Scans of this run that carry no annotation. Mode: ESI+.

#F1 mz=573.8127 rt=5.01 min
Major (over 15%): 474.7478, 171.1482, 344.1783, 227.1006, 475.2452, 342.1815, 455.2680, 199.1431, 245.1254, 474.2796, 217.1311, 199.1031, 229.1540, 426.2158, 456.2714, 473.2679, 472.2924, 358.2129, 426.7216, 247.1280, 475.7475, 229.1138 | Minor (up to 15%): 120.0763, 343.1813, 555.3311, 345.1852, 375.2362, 172.1529

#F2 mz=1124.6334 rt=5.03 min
Major (over 15%): 926.4990, 1124.6333, 927.5049, 781.4590, 583.3226, 782.4636, 928.5052 | Minor (up to 15%): 455.2665, 344.1797, 342.1809, 653.4064, 472.2367, 584.3278, 783.4694, 585.3259, 343.1808, 683.3991

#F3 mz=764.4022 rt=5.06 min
Major (over 15%): 244.1288 | Minor (up to 15%): 245.1247, 365.2186, 326.2062, 147.0738, 609.3328, 229.1504, 360.1929, 230.1090, 226.1156, 656.3248, 222.1235, 252.1357, 227.1010, 146.0774, 514.3088, 337.1902, 197.1244, 357.2121, 268.1593, 395.1951, 217.1273, 205.0979, 122.8928, 337.2226, 667.2866, 749.4286, 270.0457

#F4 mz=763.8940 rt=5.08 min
Major (over 15%): 244.1293, 217.1344, 337.2236, 245.1285 | Minor (up to 15%): 622.0238, 230.1183, 147.0770, 263.1369, 231.0972, 302.1446, 609.3438, 229.1583, 413.2511, 197.1351, 183.1514, 226.1210, 217.1117, 211.1069, 246.0909, 737.7181, 428.1954, 139.1319, 222.1109, 411.2567, 130.0483, 514.2427, 310.1475, 227.1094

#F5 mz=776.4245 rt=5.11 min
Major (over 15%): 245.1139, 583.3231, 725.4132, 230.1135 | Minor (up to 15%): 584.3270, 296.1981, 395.2639, 626.3469, 427.2704, 331.1608, 707.4190, 342.1796, 455.2654, 397.2510, 496.3223, 246.1247, 726.4220, 708.3933, 181.0976, 209.0858, 197.1256, 608.3448, 474.2762, 169.1348, 497.3127, 217.1304, 472.2919, 84.0471

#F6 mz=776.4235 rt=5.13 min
Major (over 15%): 245.1128, 583.3259, 296.1956, 246.1150 | Minor (up to 15%): 331.1633, 230.1126, 725.4138, 726.4230, 197.1276, 455.2660, 626.3510, 472.3028, 584.3257, 342.1811, 397.2470, 707.4047, 169.1344, 708.4045, 395.2601, 298.1729, 355.1620, 456.2704, 609.3383, 555.3286, 428.2110, 427.2664, 430.2324, 242.1511

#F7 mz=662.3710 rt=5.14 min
Major (over 15%): 245.1129, 583.3234, 397.2432, 496.3141 | Minor (up to 15%): 298.1748, 455.2623, 171.1134, 169.1324, 246.1146, 584.3349, 497.3187, 197.1266, 355.1531, 280.1648, 398.2421, 342.1839, 297.1906, 472.2946, 622.0346, 247.1165, 356.1437, 296.1979, 428.2715, 555.3405, 217.1353, 456.2672, 209.0938, 116.0675

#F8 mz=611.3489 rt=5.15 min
Major (over 15%): 245.1141, 197.1264, 296.1969, 195.1085, 169.1322, 120.0813, 584.3243, 583.3223, 455.2684 | Minor (up to 15%): 246.1126, 395.2667, 227.1016, 492.3112, 297.2038, 181.0940, 201.1204, 199.1063, 555.3257, 396.2659, 241.0888, 342.1794, 229.1538, 174.0706, 198.1334, 355.1590, 167.1125, 538.3065, 393.2670

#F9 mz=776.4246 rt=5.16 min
Major (over 15%): 245.1131, 583.3226, 296.1983, 230.1153, 197.1320, 707.4167, 455.2585, 355.1565, 725.4163, 342.1829 | Minor (up to 15%): 331.1643, 298.1725, 608.3452, 427.2764, 229.1535, 395.2609, 326.2121, 726.4250, 375.1418, 246.1148, 343.1842, 367.2863, 472.2861, 728.2129, 473.2615, 268.1651, 625.3779, 167.1175

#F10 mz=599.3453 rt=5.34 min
Major (over 15%): 473.2771, 230.1142, 217.1310, 197.1276, 376.2168, 296.1974, 474.2864, 169.1314, 245.1226, 229.1531, 120.0782, 496.3160, 331.1640, 119.0838, 279.1713, 332.1591 | Minor (up to 15%): 527.2702, 298.1775, 342.1847, 395.2624, 377.2234, 268.1976, 367.2612, 264.1409, 475.2930, 363.2133, 218.1432, 280.1653

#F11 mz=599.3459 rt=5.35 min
Major (over 15%): 473.2749, 230.1129, 197.1248, 296.1956, 376.2215, 245.1304, 229.1514, 119.0802, 169.1316, 298.1750, 217.1326, 342.1829, 395.2675, 474.2761, 263.1351, 397.2409 | Minor (up to 15%): 132.1012, 331.1599, 246.1388, 120.0789, 199.1062, 465.2383, 279.1676, 231.1199, 195.0777, 377.2233, 247.1178, 396.2697

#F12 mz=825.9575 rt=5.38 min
Major (over 15%): 344.1794, 583.3251, 227.1025, 725.4197, 230.1131, 626.3569, 707.4116 | Minor (up to 15%): 455.2676, 331.1569, 726.4243, 682.3996, 296.1965, 584.3483, 199.1077, 430.2331, 384.1890, 455.2271, 527.2865, 298.1739, 244.1278, 697.4028, 345.1746, 708.4389, 555.3273, 624.3633, 584.3152, 342.1927, 195.0716

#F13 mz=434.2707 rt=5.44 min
Major (over 15%): 199.0745, 171.0430, 197.1277, 296.1951, 169.1312, 395.2655, 393.2511, 367.2724, 200.0779 | Minor (up to 15%): 181.0631, 198.1274, 294.1822, 172.0499, 297.1967, 184.1406, 120.0783, 279.1703, 195.1122, 170.1366, 126.0535, 132.1001, 143.0500, 217.1300, 396.2826, 171.0748, 169.0647

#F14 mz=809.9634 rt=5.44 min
Major (over 15%): 360.1903, 263.1405, 361.1965, 200.1434 | Minor (up to 15%): 644.0058, 638.3580, 478.2952, 264.1335, 362.1952, 186.1140, 217.1292, 314.1794, 201.1462, 391.2310, 622.0253, 186.9418, 244.1189, 741.7473, 279.1338, 616.7689, 645.0387, 580.8290, 229.1141, 706.2349, 185.1614, 621.7532, 213.1148, 409.2073

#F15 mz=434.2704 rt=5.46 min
Major (over 15%): 199.0757, 197.1276, 171.0421, 395.2656, 296.1951, 200.0815 | Minor (up to 15%): 172.0449, 181.0635, 169.1341, 120.0810, 367.2679, 393.2521, 110.0697, 213.0829, 198.1287, 195.1130, 132.1034, 182.0696, 201.0899, 129.0714, 219.1615, 342.1755, 243.1458, 262.1369, 98.0484, 379.1609, 296.1388, 155.0246

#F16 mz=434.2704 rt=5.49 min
Major (over 15%): 199.0743, 171.0428, 197.1269, 395.2618, 296.2037 | Minor (up to 15%): 367.2750, 172.0462, 184.1399, 367.1835, 218.1298, 339.6542, 169.1371, 200.0791, 115.1241, 115.0902, 126.1298, 173.2175, 263.9188, 359.6940, 249.9187, 283.0869, 366.2417, 204.0221, 343.9761, 185.0917, 326.8693, 330.1555, 376.6848

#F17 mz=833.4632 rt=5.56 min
Major (over 15%): 473.2781, 474.2739, 245.1193 | Minor (up to 15%): 475.2802, 713.4316, 326.2100, 616.2263, 642.2941, 376.2126, 269.1667, 297.1798, 426.2180, 720.2950, 428.2947, 501.2596, 745.3350, 777.6659, 296.2056, 454.0707, 344.1805, 439.2985, 827.4344, 382.9442, 183.1493, 358.2134, 745.6534, 755.7972, 279.1688

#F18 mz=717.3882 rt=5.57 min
Major (over 15%): 245.1140, 409.2095, 508.2761, 583.3257, 381.2118, 310.1411, 169.1316, 342.1868, 410.2175, 584.3324, 268.2053 | Minor (up to 15%): 427.2742, 455.2584, 480.2906, 509.2844, 472.2950, 197.1295, 326.2070, 555.3364, 246.1206, 242.1510, 359.2189, 229.1614, 456.2687, 454.1756, 120.0818, 266.1115, 486.2808

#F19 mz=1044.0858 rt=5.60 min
Major (over 15%): 245.1130, 827.4282, 583.3237, 828.4320 | Minor (up to 15%): 584.3217, 246.1165, 455.2657, 829.4349, 865.4821, 638.3477, 342.1803, 373.1634, 247.1228, 1032.6135, 1033.6061, 356.1635, 228.1304, 683.4095, 537.3023, 682.3929

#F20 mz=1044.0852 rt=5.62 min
Major (over 15%): 245.1124, 827.4287, 583.3254, 828.4327, 584.3286 | Minor (up to 15%): 246.1185, 455.2646, 638.3569, 1032.6285, 373.1727, 308.1955, 342.1821, 355.1613, 200.1412, 456.2613, 1033.6091, 865.4811

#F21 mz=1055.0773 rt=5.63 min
Major (over 15%): 245.1114, 827.4391, 941.0145, 583.3320, 941.5185, 1055.0714, 942.0427, 828.4391, 317.0013, 246.1153 | Minor (up to 15%): 942.5228, 943.0232, 342.1790, 228.1376, 373.1649, 584.3198, 829.4470, 472.2993, 927.4797, 1033.6313, 527.7841, 327.2071, 159.0941, 356.1528, 819.4676, 818.9712, 409.2440, 487.2895

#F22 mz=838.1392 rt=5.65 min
Major (over 15%): 245.1127, 583.3207, 342.1812, 827.4314, 340.1621, 653.3591, 246.1148, 584.3274, 455.2649, 453.2527, 821.4231, 828.4344 | Minor (up to 15%): 226.1202, 472.2958, 635.3542, 522.2617, 625.3591, 638.3482, 86.0959, 541.2920, 682.4012, 486.2705, 618.3383, 620.3589, 456.2666, 308.1998, 454.2590, 427.2677

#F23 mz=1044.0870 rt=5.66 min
Major (over 15%): 245.1134, 827.4324, 583.3228, 828.4382 | Minor (up to 15%): 246.1129, 373.1697, 342.1804, 584.3267, 201.8570, 1032.5958, 455.2647, 228.1332, 933.5629, 866.4961, 1033.6104, 356.1421, 829.4497, 355.1617, 764.4450, 486.2609, 102.0531

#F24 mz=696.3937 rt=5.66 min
Major (over 15%): 245.1128, 200.1388, 583.3217, 342.1805, 455.2678, 622.0344, 638.3535 | Minor (up to 15%): 555.3205, 375.2399, 537.2970, 473.2731, 126.0575, 639.3468, 183.1086, 227.1053, 474.2702, 228.1358, 294.1556, 427.2635, 409.2462, 148.0620, 141.0993, 296.1901, 201.1211, 455.1990, 110.0925, 197.1248, 358.2013

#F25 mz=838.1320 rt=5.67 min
Major (over 15%): 245.1115, 583.3210, 653.3599, 827.4418 | Minor (up to 15%): 342.1811, 455.2605, 453.2430, 226.1205, 340.1576, 635.3468, 584.3238, 821.4179, 246.1133, 638.3560, 472.2861, 425.2540, 197.1250, 409.2373, 793.4351, 426.2581, 828.4361, 427.2723, 555.3346, 454.2552, 620.3365, 341.1620, 169.1339, 636.3317

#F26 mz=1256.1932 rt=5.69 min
Major (over 15%): 245.1124, 827.4329, 583.3253, 828.4291, 584.3331, 653.3661, 1032.6183, 635.3519, 654.3578 | Minor (up to 15%): 829.4261, 540.2701, 455.2657, 927.4764, 453.2659, 1134.1240, 486.2701, 682.3947, 472.2921, 426.2301, 356.1467, 1247.6981, 342.1866, 636.3601, 610.3656, 148.0545, 555.3329, 636.3229, 537.2966

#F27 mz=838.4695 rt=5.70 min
Major (over 15%): 245.1118, 583.3234 | Minor (up to 15%): 340.1574, 342.1795, 827.4287, 453.2438, 226.1168, 653.3582, 455.2682, 638.3469, 821.4228, 296.1945, 454.2434, 584.3383, 822.4184, 427.2693, 472.2903, 197.1236, 246.1236, 654.3647, 555.3237, 635.3541, 355.1629, 620.3571, 365.2143, 636.3420, 395.2628, 230.1129

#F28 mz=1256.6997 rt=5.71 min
Major (over 15%): 827.4348, 245.1116, 583.3280, 828.4338, 653.3544, 453.2495, 654.3633, 340.1570, 148.0633, 455.2704, 829.4548, 1032.6206 | Minor (up to 15%): 584.3420, 655.3762, 246.1179, 373.1700, 120.0809, 1026.5851, 358.2015, 830.4372, 635.3635, 682.3644, 355.1523, 555.3330, 760.4450, 927.5021, 392.2449, 495.2545

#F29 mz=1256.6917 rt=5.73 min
Major (over 15%): 827.4316, 245.1151, 583.3186, 828.4437, 584.3220, 1032.6304 | Minor (up to 15%): 373.1651, 654.3565, 653.3498, 679.7469, 356.1443, 342.1825, 555.3373, 635.3698, 686.3855, 340.1616, 453.2408, 960.5654, 540.2814, 541.2849, 867.0929, 246.1047, 638.3549, 810.3849, 425.2572, 926.4960, 472.2877, 946.3062

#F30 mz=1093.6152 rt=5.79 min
Major (over 15%): 344.1812, 926.5014, 583.3229, 227.1025, 345.1840, 927.4986 | Minor (up to 15%): 1032.6046, 199.1073, 229.1153, 584.3216, 342.1810, 472.2430, 866.4802, 247.1266, 454.2374, 1033.6116, 455.2572, 472.2980, 928.5052, 391.2385, 909.4685, 245.1091, 1026.5588, 326.1696, 1025.5692, 638.3718, 865.4874, 682.3746

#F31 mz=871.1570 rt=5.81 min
Major (over 15%): 344.1814, 227.1020, 583.3236, 653.3622, 453.2425, 340.1613, 584.3255, 345.1825, 654.3620, 638.3475, 199.1079, 342.1841, 226.1150, 455.2608 | Minor (up to 15%): 229.1190, 209.0918, 296.1957, 635.3472, 308.1952, 427.2693, 636.3319, 585.3256, 395.2678, 197.1291, 217.1322, 620.3328, 472.2912, 834.4578

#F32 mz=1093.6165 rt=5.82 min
Major (over 15%): 344.1820, 926.4984, 927.5065, 583.3295, 345.1865, 227.1026, 584.3254 | Minor (up to 15%): 928.5036, 638.3510, 472.2468, 229.1200, 199.1060, 342.1798, 682.3890, 247.1294, 454.2267, 865.4848, 1032.6176, 456.2689, 346.1845, 866.4821, 472.2906, 1027.5782, 585.3255, 455.2666, 507.3325, 1026.5841, 516.8139

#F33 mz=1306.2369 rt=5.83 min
Major (over 15%): 344.1812, 926.4976, 927.5042, 583.3275, 653.3585, 345.1846, 928.5119, 227.1008, 472.2369, 455.2672 | Minor (up to 15%): 654.3700, 1032.6259, 635.3655, 584.3253, 247.1273, 453.2484, 750.4197, 1033.6064, 683.4116, 1061.6073, 226.1153, 1290.6969, 625.3622, 454.2389, 340.1570, 1025.5740, 1025.5358, 540.2786

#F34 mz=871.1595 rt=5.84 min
Major (over 15%): 344.1819, 583.3209, 227.1032, 653.3618, 345.1839, 199.1078, 340.1661, 453.2411, 455.2635, 584.3226, 342.1821 | Minor (up to 15%): 638.3583, 537.2999, 197.1271, 472.2940, 425.2502, 226.1175, 636.3380, 639.3572, 229.1158, 395.2618, 173.1295, 620.3427, 682.3881, 245.1264, 454.2395, 296.1922, 635.3547

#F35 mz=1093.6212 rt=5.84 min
Major (over 15%): 344.1801, 926.4899, 227.1013, 583.3265, 927.5011, 473.2746, 1032.6116, 455.2629, 584.3275 | Minor (up to 15%): 345.1828, 638.3604, 928.5123, 228.1364, 199.1080, 865.5057, 555.3345, 1033.6108, 346.1861, 228.1115, 342.1728, 454.2258, 1026.5667, 472.2426, 1025.5680, 764.4410, 195.1199, 245.1168, 607.3534

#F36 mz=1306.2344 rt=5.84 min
Major (over 15%): 926.5004, 344.1819, 927.5043, 583.3222, 653.3636, 654.3715, 345.1867, 635.3569, 472.2435, 472.2943, 928.5211, 636.3500 | Minor (up to 15%): 340.1570, 655.3724, 682.3966, 453.2522, 1033.6263, 227.1033, 1025.5653, 455.2519, 537.3064, 584.3206, 1032.6222, 454.2321, 342.1847, 618.3426, 357.1826, 1026.5762

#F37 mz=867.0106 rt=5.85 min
Major (over 15%): 473.2750, 344.1827, 474.2746, 227.0997, 342.1868, 583.3363 | Minor (up to 15%): 340.1597, 228.1343, 653.3673, 621.3456, 197.1261, 326.1767, 279.1707, 559.2692, 472.2845, 308.1990, 453.2407, 519.2869, 376.2231, 217.1326, 537.2921, 644.0177, 391.2279, 806.4389, 475.2786, 638.3580, 245.1378, 612.8568

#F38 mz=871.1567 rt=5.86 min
Major (over 15%): 344.1801, 227.1001, 584.3259, 583.3147, 653.3625, 638.3502, 473.2864, 199.1095, 226.1181 | Minor (up to 15%): 409.2455, 340.1651, 453.2445, 654.3550, 229.1166, 540.2686, 472.2888, 545.7947, 342.1816, 834.4636, 472.2461, 427.2795, 326.2076, 637.3337, 454.2510, 169.1368, 636.3719, 585.3268, 197.1240

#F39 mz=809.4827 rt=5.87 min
Major (over 15%): 473.2763, 474.2830 | Minor (up to 15%): 751.4406, 376.2287, 245.1311, 120.0791, 342.1845, 475.2782, 360.1896, 496.3153, 377.2233, 212.1434, 752.4396, 215.1662, 638.3643, 397.2548, 427.2829, 750.9398, 470.7369, 115.0518, 615.2252, 197.1278, 242.1234, 394.2373, 409.2523, 572.3521, 601.5475

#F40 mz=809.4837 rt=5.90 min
Major (over 15%): 473.2757, 376.2219 | Minor (up to 15%): 474.2734, 537.3040, 217.1335, 245.1257, 326.2077, 360.1924, 229.1540, 280.1681, 342.1898, 751.4529, 330.2204, 183.1494, 573.8549, 373.1603, 523.8083, 668.7270, 298.1670, 409.2529, 410.7102, 638.3867, 707.8848, 218.1329, 644.0121, 602.5670, 485.1769, 763.4088

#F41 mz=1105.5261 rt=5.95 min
Major (over 15%): 1105.5344 | Minor (up to 15%): 1084.5516, 1049.6580, 345.1756, 169.1432, 892.1111, 767.5154, 777.8316, 810.2012, 625.3801, 606.3940, 730.3655, 973.4260, 409.2279, 638.3901, 1085.5645, 428.1397, 1070.1014, 315.1462, 828.6478, 1010.9495, 709.7969, 1040.8850, 1101.4939, 854.0422, 595.3369, 964.4745, 859.1282

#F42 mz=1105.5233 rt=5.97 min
Major (over 15%): 1105.5309 | Minor (up to 15%): 1085.5399, 583.3307, 633.7192, 344.1813, 832.8385, 844.5563, 917.1179, 358.1888, 606.3015, 1081.9785, 784.7828, 768.6202, 320.1191, 646.4918, 99.0079, 1076.0884, 584.3364, 227.0886, 954.9046, 683.2431, 967.4284, 517.2421, 652.0061, 294.1663, 770.2035, 910.5297, 295.1832

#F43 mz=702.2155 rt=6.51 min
Major (over 15%): 355.0689, 299.0601, 356.0685, 223.0633, 359.0266, 429.0889, 285.0089, 371.1000, 357.0656, 281.0486, 430.0853, 341.0132, 361.0259, 297.0768, 225.0399 | Minor (up to 15%): 224.0626, 360.0260, 300.0620, 267.0002, 342.0234, 147.0616, 373.0967, 372.1114, 282.0546, 431.0830, 447.1091, 343.0091, 167.0580

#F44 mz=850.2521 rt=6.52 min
Major (over 15%): 355.0699, 371.1006, 356.0754, 429.0888, 299.0608, 223.0621, 285.0114 | Minor (up to 15%): 359.0335, 281.0500, 341.0191, 357.0696, 225.0392, 372.1010, 430.0849, 415.0372, 445.1146, 149.0432, 300.0652, 147.0619, 297.0855, 373.1141, 298.0805, 267.0061, 503.1160

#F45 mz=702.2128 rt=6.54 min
Major (over 15%): 355.0695, 223.0631, 299.0622, 285.0099, 356.0698, 359.0276, 281.0494, 225.0449, 371.1015, 341.0148, 357.0650, 429.0856, 300.0626, 266.9955 | Minor (up to 15%): 360.0316, 167.0554, 430.0869, 297.0815, 286.0047, 149.0443, 372.0966, 445.1122, 342.0161, 239.0938, 224.0642, 301.0597, 287.0052, 303.0152

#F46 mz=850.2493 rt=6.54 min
Major (over 15%): 355.0686, 371.0981, 299.0636, 359.0314, 341.0153, 281.0546, 223.0618 | Minor (up to 15%): 429.0874, 285.0049, 357.0715, 356.0696, 415.0410, 373.0844, 372.1079, 360.0268, 239.0977, 225.0422, 297.0825, 445.1149, 267.0090, 147.0667, 221.0814, 300.0616, 361.0342, 303.0188, 301.0586

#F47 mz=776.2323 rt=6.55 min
Major (over 15%): 355.0699, 299.0620, 371.1018, 359.0266, 223.0643, 356.0678, 341.0203, 357.0693, 285.0084, 429.0899, 281.0503 | Minor (up to 15%): 167.0508, 225.0411, 372.0997, 149.0431, 297.0822, 430.0884, 360.0267, 361.0274, 373.0844, 282.0532, 415.0347, 445.1188, 446.1203, 300.0672, 286.0121, 221.0838, 505.1093

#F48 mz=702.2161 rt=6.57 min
Major (over 15%): 355.0691, 299.0612, 356.0705, 223.0634, 359.0280, 429.0899, 371.1016, 285.0099, 281.0487, 341.0215 | Minor (up to 15%): 372.1028, 225.0437, 357.0640, 297.0788, 266.9931, 286.0086, 360.0217, 167.0527, 431.0834, 227.1259, 373.0715, 282.0508, 445.1167, 361.0316, 207.0307, 430.0876, 226.0439, 268.9774

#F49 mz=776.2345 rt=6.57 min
Major (over 15%): 355.0683, 299.0600, 356.0686, 223.0633, 371.1007, 285.0076, 281.0499, 357.0648, 359.0295 | Minor (up to 15%): 341.0145, 225.0398, 429.0856, 445.1172, 360.0268, 361.0274, 266.9986, 373.0918, 300.0620, 297.0807, 415.0356, 372.0981, 430.0794, 431.0874, 167.0548, 342.0117, 149.0433, 446.1252, 301.0577

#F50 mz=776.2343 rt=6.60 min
Major (over 15%): 355.0691, 356.0695, 299.0602, 371.0990, 359.0269, 223.0627, 429.0901, 285.0085, 281.0511, 341.0189 | Minor (up to 15%): 225.0432, 267.0001, 357.0687, 430.0827, 445.1180, 373.0922, 297.0827, 224.0612, 300.0593, 361.0278, 372.1006, 360.0328, 149.0456, 342.0196, 358.0626, 415.0389, 167.0523, 431.0905

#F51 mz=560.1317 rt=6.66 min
Major (over 15%): 560.1396, 357.0676, 282.2767, 228.0429, 153.0869, 173.0755, 223.0727, 267.0023, 164.0740

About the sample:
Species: Staphylococcus aureus
Mass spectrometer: impact
This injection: method: positive polarity, MS2; medium: RPMI + 10% LB; time: 2.5 h; strain: LAC
Dataset: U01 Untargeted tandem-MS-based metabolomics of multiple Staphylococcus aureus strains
